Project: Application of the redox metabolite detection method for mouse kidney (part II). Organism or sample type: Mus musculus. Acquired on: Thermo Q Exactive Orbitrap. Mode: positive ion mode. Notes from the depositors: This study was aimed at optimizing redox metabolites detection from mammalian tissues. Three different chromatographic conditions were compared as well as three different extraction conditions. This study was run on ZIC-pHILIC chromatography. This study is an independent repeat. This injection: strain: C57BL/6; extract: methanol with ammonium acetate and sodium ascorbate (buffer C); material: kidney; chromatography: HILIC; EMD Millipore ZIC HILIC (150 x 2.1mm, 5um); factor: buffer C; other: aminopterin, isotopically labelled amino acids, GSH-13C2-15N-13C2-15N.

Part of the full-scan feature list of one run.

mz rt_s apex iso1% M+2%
878.752 759 2.5e5 - -
878.452 759 1.8e5 77 -
732.879 759 1.8e5 - -
328.057 759 9.0e4 - -
710.222 759 5.4e4 - -
732.294 762 6.5e5 - -
799.139 762 6.2e5 - -
732.711 762 4.2e5 - -
799.321 762 3.0e5 - -
878.852 762 2.7e5 - -
878.651 762 2.3e5 - -
306.075 762 2.2e5 - -
675.964 762 1.7e5 - -
732.127 762 1.5e5 - -
976.501 762 1.2e5 - -
879.052 762 1.0e5 - -
976.613 762 8.8e4 - -
798.775 764 6.4e5 - -
743.216 764 3.5e5 - -
732.211 764 3.4e5 204 -
798.594 764 2.2e5 - -
878.551 764 2.1e5 - -
799.412 764 1.9e5 - -
976.391 764 1.6e5 - -
742.880 764 1.4e5 - -
891.758 764 1.4e5 - -
732.962 764 8.9e4 - -
662.953 764 7.9e4 - -
203.183 764 5.6e4 - -
625.007 766 6.6e5 16 -
732.628 766 5.5e5 - -
422.036 766 3.6e5 - -
163.108 766 3.5e5 - -
581.042 766 3.3e5 22 -
618.989 766 2.1e5 - -
646.989 766 2.0e5 - -
640.972 766 1.3e5 - -
976.279 766 1.2e5 - -
164.128 766 7.9e4 - -
668.970 766 6.5e4 - -
743.049 768 4.0e5 - -
810.417 768 3.5e5 - -
743.299 768 3.0e5 - -
810.326 768 2.5e5 - -
810.871 768 2.5e5 - -
676.118 768 1.9e5 - -
976.056 768 1.2e5 - -
130.086 768 1.2e5 - -
976.168 768 1.1e5 - -
189.156 768 9.3e4 - -
990.618 768 8.0e4 - -
744.965 768 7.0e4 - -
190.157 768 5.9e4 - -
810.598 770 4.6e5 - -
810.507 770 4.5e5 - -
743.382 770 2.3e5 - -
676.272 770 1.5e5 - -
891.458 770 1.2e5 - -
811.052 770 9.3e4 - -
676.426 770 6.4e4 - -
743.716 772 7.2e4 - -
115.087 773 4.0e5 - -
132.102 773 1.2e5 - -
70.065 773 7.2e4 - -
990.509 773 7.1e4 - -
746.381 774 9.5e4 - -
743.467 775 1.4e5 - -
810.690 777 4.4e5 - -
810.781 777 4.2e5 - -
742.883 777 1.8e5 - -
810.235 777 1.5e5 - -
891.357 777 1.3e5 59 -
686.200 777 1.0e5 - -
218.150 777 7.1e4 - -
742.966 779 3.5e5 - -
810.962 779 1.5e5 - -
891.558 779 1.3e5 - -
685.969 779 9.9e4 - -
878.954 779 9.2e4 - -
990.396 779 9.0e4 - -
347.072 779 5.7e4 - -
744.502 780 6.0e4 - -
743.133 781 5.7e5 - -
164.930 781 2.3e5 - -
891.659 781 1.3e5 - -
177.123 781 1.3e5 - -
275.207 781 1.3e5 - -
686.046 781 1.2e5 - -
990.731 781 6.4e4 - -
139.050 781 5.8e4 - -
158.913 781 5.3e4 - -
203.007 783 5.7e4 - -
132.077 788 3.8e5 - -
148.060 788 2.6e5 - -
118.086 788 2.3e5 - -
357.224 788 1.9e5 - -
289.150 788 1.1e5 - -
676.349 788 9.2e4 - -
137.046 788 6.1e4 - -
185.128 790 7.1e4 - -
